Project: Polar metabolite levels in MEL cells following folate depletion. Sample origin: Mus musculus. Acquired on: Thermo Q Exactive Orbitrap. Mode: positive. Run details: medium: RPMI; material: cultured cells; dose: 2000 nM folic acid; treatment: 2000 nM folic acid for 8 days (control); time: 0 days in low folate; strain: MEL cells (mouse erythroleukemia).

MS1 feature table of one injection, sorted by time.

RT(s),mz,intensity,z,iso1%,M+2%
17,74.098,6.9e4,-,-,-
41,137.082,1.0e5,-,-,-
41,154.097,6.7e4,-,-,-
41,179.092,6.5e4,-,-,-
41,163.098,6.4e4,-,-,-
41,152.082,5.8e4,-,-,-
65,137.082,1.3e5,-,-,-
65,154.097,8.7e4,-,-,-
65,195.088,6.5e4,-,-,-
74,152.082,7.1e4,-,-,-
74,238.180,5.8e4,-,-,-
75,124.087,7.9e5,-,-,-
75,122.071,1.3e5,-,-,-
75,98.071,8.4e4,-,-,-
77,112.087,1.6e5,-,-,-
77,126.103,5.8e4,-,-,-
89,237.196,3.5e5,1,15,-
89,211.180,6.6e4,-,-,-
89,182.190,5.8e4,-,-,-
90,140.082,2.2e5,-,-,-
90,137.082,1.8e5,-,-,-
90,98.071,1.6e5,-,-,-
90,154.097,1.0e5,-,-,-
90,101.071,9.6e4,-,-,-
90,97.076,7.5e4,-,-,-
90,126.066,7.4e4,-,-,-
90,126.102,7.0e4,-,-,-
90,152.082,6.7e4,-,-,-
92,159.157,6.4e4,-,-,-
94,866.587,8.0e5,-,-,-
94,821.530,4.6e5,-,-,-
94,87.397,4.4e5,-,-,-
94,363.289,2.1e5,-,-,-
94,365.305,9.9e4,-,-,-
94,520.508,8.8e4,-,-,-
94,445.367,8.1e4,-,-,-
94,314.268,7.8e4,-,-,-
95,311.257,4.6e5,1,30,-
95,313.273,4.5e5,1,17,-
95,387.289,3.5e5,-,-,-
